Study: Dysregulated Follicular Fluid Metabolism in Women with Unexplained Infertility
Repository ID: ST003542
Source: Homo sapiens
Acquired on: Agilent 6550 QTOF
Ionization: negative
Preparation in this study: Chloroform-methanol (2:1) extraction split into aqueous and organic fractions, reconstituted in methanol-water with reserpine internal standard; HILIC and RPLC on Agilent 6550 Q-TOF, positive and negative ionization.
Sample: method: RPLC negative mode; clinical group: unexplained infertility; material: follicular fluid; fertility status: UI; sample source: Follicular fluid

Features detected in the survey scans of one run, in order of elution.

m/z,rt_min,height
312.8712,17.61,6.1e2
279.2235,17.61,4.9e2
214.8516,17.61,4.8e2
264.8516,17.61,4.6e2
271.9012,17.61,4.1e2
202.8246,17.61,3.6e2
234.9273,17.65,4.3e3
270.9035,17.65,3.3e3
194.9239,17.65,2.2e3
296.9447,17.65,1.2e3
250.8949,17.65,1.1e3
288.8703,17.65,6.6e2
332.9057,17.65,5.7e2
338.8895,17.65,3.6e2
372.9273,17.65,3.4e2
176.9928,17.65,3.4e2
188.9047,17.67,3.7e2
306.9312,17.68,7.2e2
214.9209,17.70,1.1e3
138.9608,17.70,6.4e2
312.9063,17.70,5.3e2
220.9738,17.70,5.3e2
272.9001,17.73,1.4e3
256.9478,17.73,7.6e2
238.8879,17.73,7.0e2
270.7929,17.73,6.7e2
256.8163,17.73,6.3e2
234.9975,17.73,4.6e2
181.8935,17.73,3.9e2
260.9270,17.75,9.6e2
258.8141,17.75,6.9e2
271.9054,17.75,5.4e2
126.8805,17.75,5.0e2
284.2622,17.75,3.4e2
280.9323,17.77,2.3e3
229.8697,17.77,5.7e2
276.8776,17.77,4.9e2
262.8505,17.77,4.7e2
298.8992,17.78,6.7e2
190.8858,17.78,6.4e2
194.9807,17.78,3.6e2
222.8423,17.80,1.1e3
216.9165,17.80,1.0e3
266.7956,17.80,5.8e2
258.7592,17.80,4.7e2
246.9950,17.80,3.0e2
192.8823,17.82,9.6e2
413.6436,17.82,4.0e2
231.9524,17.82,3.2e2
224.8376,17.82,3.1e2
332.9105,17.83,8.3e2
143.8628,17.83,6.6e2
215.8632,17.83,3.8e2
126.9995,17.83,3.1e2
172.9532,17.85,1.3e3
159.8515,17.85,7.5e2
348.8803,17.85,6.4e2
146.9828,17.85,5.4e2
135.8954,17.87,4.4e2
126.8999,17.87,4.2e2
264.7777,17.88,9.2e2
159.8430,17.88,6.6e2
204.9824,17.88,3.6e2
252.9895,17.88,3.3e2
236.9060,17.90,8.6e2
310.9054,17.90,5.2e2
224.9929,17.90,4.7e2
411.6468,17.90,3.4e2
296.9448,17.93,8.6e2
298.9010,17.93,5.5e2
206.8195,17.93,4.6e2
135.8934,17.93,4.4e2
208.9295,17.95,9.0e2
170.8805,17.97,1.5e3
286.8730,17.97,5.3e2
181.8924,17.97,5.2e2
220.8416,17.98,8.6e2
220.9799,18.00,6.5e2
132.9875,18.00,3.4e2
320.7372,18.00,3.3e2
202.9912,18.02,5.6e2
188.9789,18.02,4.7e2
298.8965,18.02,3.1e2
198.9972,18.03,4.4e2
138.9564,18.03,3.4e2
188.8523,18.03,2.8e2
230.8370,18.05,7.7e2
172.8766,18.05,7.3e2
270.7913,18.05,5.0e2
271.9043,18.05,3.9e2
137.0199,18.05,3.8e2
151.9155,18.05,3.3e2
315.8274,18.07,6.4e2
253.8190,18.07,5.9e2
170.8275,18.07,5.6e2
208.8415,18.07,5.0e2
310.9083,18.07,3.8e2
128.9933,18.07,3.2e2
126.8772,18.07,3.0e2
223.8357,18.08,1.6e3
